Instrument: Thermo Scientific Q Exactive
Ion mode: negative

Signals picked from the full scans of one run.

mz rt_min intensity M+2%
162.839 5.22 4.2e4 -
84.022 5.22 4.1e4 -
92.063 5.22 3.9e4 -
195.811 5.22 3.5e4 -
115.004 5.22 3.2e4 -
207.058 5.22 3.2e4 -
140.963 5.23 3.2e5 -
185.156 5.23 1.1e5 -
175.061 5.23 1.1e5 -
267.079 5.23 8.1e4 -
248.196 5.23 6.9e4 -
100.023 5.23 4.0e4 -
160.061 5.23 3.7e4 -
183.060 5.24 1.1e5 -
144.992 5.24 3.3e4 -
72.993 5.25 7.1e4 -
144.030 5.25 4.3e4 -
279.233 5.25 3.7e4 -
147.030 5.26 1.3e5 -
77.015 5.26 6.0e4 -
409.103 5.26 4.0e4 -
305.023 5.27 1.1e5 -
123.858 5.27 5.8e4 -
125.854 5.27 3.8e4 -
140.963 5.28 3.8e5 -
124.905 5.28 9.1e4 -
83.001 5.28 7.2e4 -
216.099 5.28 4.7e4 -
197.082 5.28 3.2e4 -
84.028 5.29 1.7e5 -
137.905 5.29 4.3e4 -
186.077 5.29 3.5e4 -
127.001 5.31 1.9e5 -
76.012 5.32 4.0e4 -
114.936 5.33 2.7e5 -
185.082 5.33 1.9e5 -
157.871 5.33 8.9e4 -
94.972 5.33 6.9e4 -
212.835 5.33 4.4e4 -
173.118 5.33 3.7e4 -
220.996 5.35 6.2e4 -
218.006 5.36 1.7e5 -
365.031 5.37 3.5e4 -
182.921 5.38 1.3e5 -
141.036 5.38 3.4e4 -
96.970 5.39 1.2e5 -
235.974 5.40 5.6e4 -
132.982 5.40 3.2e4 -
224.803 5.41 1.0e5 -
283.028 5.41 7.3e4 -
101.981 5.41 3.7e4 -
163.908 5.41 3.3e4 -
251.071 5.42 2.3e5 -
234.976 5.42 2.2e5 -
246.981 5.42 1.6e5 -
299.006 5.42 1.4e5 -
314.946 5.42 1.2e5 -
226.801 5.42 4.9e4 -
123.858 5.42 4.6e4 -
345.015 5.42 4.5e4 -
270.942 5.42 4.0e4 -
214.833 5.42 3.7e4 -
120.987 5.42 3.6e4 -
119.947 5.42 3.2e4 -
181.009 5.43 8.5e4 -
381.009 5.43 4.6e4 -
204.970 5.44 9.6e4 -
154.947 5.44 7.1e4 -
263.012 5.44 6.9e4 -
286.974 5.44 6.5e4 -
83.050 5.45 4.2e4 -
141.071 5.47 3.3e5 -
143.991 5.47 2.1e5 -
236.971 5.47 9.4e4 -
328.984 5.47 7.6e4 -
387.026 5.47 4.7e4 -
256.995 5.47 4.4e4 -
273.053 5.47 4.3e4 -
198.954 5.47 4.1e4 -
215.838 5.47 3.4e4 -
338.998 5.47 3.2e4 -
174.992 5.48 2.3e5 -
92.975 5.48 1.8e5 -
157.872 5.48 1.7e5 -
172.958 5.48 1.4e5 -
202.029 5.48 8.1e4 -
96.960 5.48 4.5e4 -
118.030 5.48 3.4e4 -
99.926 5.49 2.5e5 -
188.056 5.49 2.4e5 -
143.915 5.49 2.3e5 -
127.997 5.49 8.4e4 -
182.921 5.50 1.5e5 -
116.035 5.50 1.3e5 -
133.051 5.50 8.1e4 -
262.955 5.50 7.8e4 -
191.092 5.50 5.9e4 -
142.996 5.50 4.5e4 -
135.030 5.51 2.9e5 -
114.936 5.51 2.4e5 -
165.040 5.51 9.3e4 -
144.067 5.51 9.1e4 -
74.024 5.51 7.7e4 -
128.045 5.51 6.9e4 -
278.929 5.51 6.8e4 -
83.050 5.51 4.3e4 -
235.119 5.51 3.8e4 -
135.045 5.52 1.6e5 -
156.912 5.52 1.2e5 -
103.957 5.53 3.0e5 -
143.970 5.53 2.1e5 -
264.094 5.53 2.0e5 -
99.045 5.53 1.9e5 -
379.197 5.53 1.8e5 -
168.066 5.53 1.5e5 -
375.202 5.53 1.3e5 -
421.244 5.53 1.2e5 -
105.955 5.53 1.2e5 -
305.161 5.53 1.2e5 -
361.187 5.53 1.2e5 -
333.155 5.53 1.1e5 -
299.150 5.53 1.1e5 -
391.197 5.53 1.0e5 -
460.330 5.53 9.9e4 -
215.051 5.53 9.6e4 -
275.150 5.53 9.2e4 -
241.108 5.53 9.2e4 -
137.061 5.53 8.7e4 -
331.176 5.53 8.3e4 -
347.171 5.53 7.2e4 -
321.155 5.53 7.1e4 -
179.918 5.53 6.7e4 -
151.051 5.53 4.9e4 -
345.192 5.53 4.9e4 -
109.030 5.53 4.7e4 -
120.017 5.53 4.7e4 -
124.040 5.53 4.5e4 -
227.129 5.53 4.4e4 -
359.171 5.53 4.4e4 -
200.054 5.53 4.4e4 -
152.047 5.53 4.4e4 -
245.139 5.53 3.2e4 -
363.202 5.54 2.2e5 -
352.030 5.54 1.6e5 -
180.957 5.54 1.3e5 -
265.075 5.54 1.1e5 -
519.347 5.54 1.0e5 -
95.050 5.54 7.7e4 -
373.187 5.54 5.5e4 -
415.234 5.54 5.0e4 -
239.129 5.54 3.4e4 -
385.040 5.55 1.1e5 -
516.950 5.55 1.0e5 -
134.945 5.55 6.9e4 -
354.028 5.55 5.6e4 -
289.026 5.55 5.0e4 -
158.090 5.55 3.3e4 -
240.992 5.56 1.6e5 -
97.977 5.56 1.5e5 -
244.113 5.56 5.7e4 -
232.975 5.56 5.6e4 -
228.064 5.56 4.8e4 -
299.002 5.57 2.1e5 -
588.834 5.57 1.7e5 -
158.970 5.57 1.7e5 -
510.934 5.57 1.5e5 -
508.886 5.57 1.4e5 -
396.979 5.57 1.4e5 -
328.900 5.57 9.6e4 -
552.876 5.57 9.6e4 -
436.906 5.57 9.5e4 -
728.878 5.57 9.1e4 -
233.155 5.57 7.8e4 -
942.803 5.57 5.5e4 -
584.865 5.57 5.3e4 -
190.952 5.57 4.7e4 -
686.811 5.58 3.7e5 35
134.943 5.58 3.3e5 -
452.901 5.58 3.3e5 -
454.917 5.58 3.2e5 -
648.855 5.58 2.3e5 -
784.787 5.58 2.2e5 -
353.156 5.58 1.9e5 -
158.057 5.58 1.7e5 -
842.829 5.58 1.6e5 -
786.785 5.58 1.4e5 -
650.853 5.58 1.3e5 -
844.827 5.58 1.2e5 -
608.910 5.58 1.0e5 -
354.924 5.58 9.1e4 -
590.831 5.58 8.8e4 -
450.613 5.58 8.6e4 -
139.976 5.58 8.1e4 -
494.956 5.58 8.1e4 -
426.877 5.58 7.8e4 -
172.985 5.58 6.5e4 -
212.957 5.58 6.1e4 -
428.874 5.58 6.0e4 -
414.955 5.58 4.9e4 -
355.157 5.58 3.4e4 -
550.879 5.59 3.0e5 -
630.902 5.59 2.8e5 40
352.734 5.59 1.7e5 -
258.964 5.59 1.6e5 -
552.893 5.59 1.5e5 -
219.006 5.59 1.5e5 -
392.880 5.59 1.2e5 -
882.763 5.59 1.2e5 68
450.617 5.59 7.4e4 -
980.738 5.59 6.8e4 -
940.804 5.59 6.8e4 -
451.231 5.59 6.6e4 -
352.731 5.60 2.0e5 -
158.058 5.60 1.8e5 -
157.930 5.60 1.8e5 -
338.929 5.60 1.4e5 -
392.937 5.60 1.4e5 -
650.872 5.60 1.0e5 -
604.864 5.60 9.6e4 -
240.952 5.60 9.3e4 -
451.226 5.60 8.1e4 -
490.914 5.60 7.0e4 -
826.855 5.60 5.7e4 -
159.059 5.60 4.6e4 -
412.957 5.61 2.4e5 -
490.857 5.61 1.2e5 -
454.899 5.61 9.9e4 -
171.006 5.61 7.2e4 -
512.931 5.61 5.4e4 -
606.863 5.61 5.0e4 -
145.968 5.61 4.9e4 -
314.980 5.62 2.9e5 -
159.053 5.62 2.3e5 -
131.091 5.62 9.8e4 -
357.944 5.62 4.9e4 -
736.798 5.62 4.8e4 -
353.159 5.63 1.4e5 -
255.099 5.63 1.2e5 -
187.001 5.63 5.4e4 -
785.788 5.63 5.4e4 -
143.970 5.64 3.6e5 -
157.019 5.64 2.0e5 -
114.980 5.64 8.2e4 -
116.043 5.64 6.6e4 -
398.977 5.64 3.5e4 -
173.118 5.65 3.4e4 -
157.010 5.66 2.6e5 -
158.057 5.66 1.1e5 -
82.030 5.66 6.1e4 -
509.958 5.66 4.4e4 -
294.960 5.67 9.1e4 -
519.347 5.67 8.5e4 -
182.955 5.67 6.7e4 -
144.067 5.67 6.2e4 -
459.259 5.67 5.7e4 -
670.836 5.67 5.6e4 -
475.254 5.67 5.1e4 -
199.134 5.67 4.2e4 -
301.000 5.67 3.9e4 -
417.249 5.67 3.8e4 -
614.927 5.67 3.8e4 -
109.030 5.67 3.6e4 -
136.967 5.67 3.5e4 -
461.239 5.67 3.5e4 -
394.935 5.67 3.5e4 -
139.051 5.67 3.2e4 -
169.050 5.67 3.2e4 -
459.327 5.68 2.9e5 -
418.974 5.68 2.1e5 -
363.202 5.68 1.8e5 -
379.197 5.68 1.7e5 -
180.957 5.68 1.5e5 -
419.229 5.68 1.2e5 -
391.197 5.68 1.2e5 -
437.239 5.68 1.1e5 -
421.244 5.68 1.1e5 -
352.213 5.68 9.5e4 -
294.903 5.68 9.1e4 -
111.045 5.68 9.1e4 -
346.260 5.68 8.5e4 -
411.982 5.68 8.2e4 -
275.150 5.68 8.2e4 -
393.213 5.68 7.7e4 -
299.150 5.68 7.4e4 -
377.218 5.68 7.1e4 -
479.286 5.68 7.0e4 -
273.134 5.68 6.9e4 -
357.192 5.68 6.9e4 -
277.129 5.68 6.7e4 -
314.005 5.68 6.6e4 -
463.255 5.68 6.5e4 -
183.066 5.68 6.5e4 -
243.124 5.68 6.2e4 -
136.017 5.68 6.0e4 -
435.260 5.68 6.0e4 -
461.275 5.68 5.9e4 -
315.145 5.68 5.9e4 -
319.176 5.68 5.8e4 -
335.171 5.68 5.8e4 -
535.312 5.68 5.8e4 -
361.223 5.68 5.5e4 -
261.134 5.68 5.0e4 -
447.260 5.68 5.0e4 -
359.207 5.68 4.9e4 -
253.086 5.68 4.8e4 -
511.275 5.68 4.8e4 -
389.218 5.68 4.7e4 -
553.322 5.68 4.4e4 -
345.192 5.68 4.4e4 -
225.113 5.68 4.0e4 -
223.028 5.68 4.0e4 -
519.317 5.68 3.9e4 -
403.197 5.68 3.9e4 -
164.035 5.68 3.8e4 -
489.270 5.68 3.8e4 -
283.155 5.68 3.7e4 -
185.093 5.68 3.6e4 -
337.187 5.68 3.4e4 -
551.307 5.68 3.4e4 -
230.103 5.68 3.4e4 -
349.186 5.68 3.3e4 -
113.061 5.69 3.7e5 -
155.072 5.69 3.6e5 -
159.965 5.69 2.8e5 -
259.118 5.69 1.5e5 -
205.989 5.69 1.4e5 -
317.160 5.69 1.3e5 -
333.156 5.69 1.3e5 -
305.161 5.69 1.2e5 -
361.187 5.69 9.3e4 -
241.108 5.69 9.2e4 -
477.270 5.69 8.4e4 -
347.171 5.69 8.0e4 -
137.061 5.69 7.8e4 -
139.076 5.69 7.7e4 -
449.239 5.69 7.4e4 -
495.280 5.69 6.9e4 -
403.234 5.69 6.8e4 -
217.108 5.69 5.9e4 -
183.060 5.69 5.9e4 -
201.077 5.69 5.8e4 -
331.176 5.69 5.8e4 -
321.192 5.69 5.8e4 -
387.202 5.69 5.7e4 -
303.181 5.69 5.6e4 -
101.061 5.69 5.4e4 -
291.145 5.69 5.1e4 -
153.093 5.69 4.8e4 -
153.056 5.69 4.7e4 -
507.280 5.69 4.7e4 -
177.092 5.69 4.7e4 -
417.213 5.69 4.6e4 -
493.265 5.69 4.6e4 -
435.223 5.69 4.5e4 -
431.228 5.69 4.5e4 -
195.102 5.69 4.5e4 -
415.234 5.69 4.5e4 -
146.025 5.69 4.4e4 -
231.087 5.69 4.2e4 -
136.052 5.69 4.2e4 -
345.155 5.69 3.8e4 -
124.040 5.69 3.8e4 -
453.234 5.69 3.7e4 -
535.290 5.69 3.6e4 -
329.161 5.69 3.6e4 -
221.154 5.69 3.6e4 -
121.072 5.69 3.5e4 -
125.061 5.69 3.5e4 -
195.077 5.69 3.4e4 -
359.171 5.69 3.3e4 -
138.056 5.69 3.3e4 -
121.066 5.69 3.3e4 -
445.244 5.69 3.2e4 -
257.139 5.69 3.2e4 -
103.957 5.70 3.0e5 -
99.045 5.70 1.9e5 -
168.066 5.70 1.7e5 -
119.054 5.70 1.7e5 -
97.066 5.70 1.7e5 -
275.065 5.70 1.3e5 -
177.077 5.70 1.1e5 -
375.202 5.70 1.0e5 -
159.066 5.70 9.5e4 -
215.051 5.70 9.3e4 -
433.244 5.70 8.7e4 -
293.176 5.70 8.6e4 -
95.050 5.70 8.4e4 -
301.166 5.70 7.6e4 -
239.060 5.70 6.7e4 -
215.092 5.70 6.3e4 -
373.187 5.70 5.9e4 -
167.071 5.70 5.8e4 -
124.007 5.70 5.4e4 -
118.092 5.70 5.0e4 -
491.286 5.70 4.5e4 -
405.213 5.70 4.5e4 -
233.103 5.70 4.5e4 -
451.255 5.70 4.5e4 -
401.218 5.70 4.3e4 -
142.051 5.70 4.3e4 -
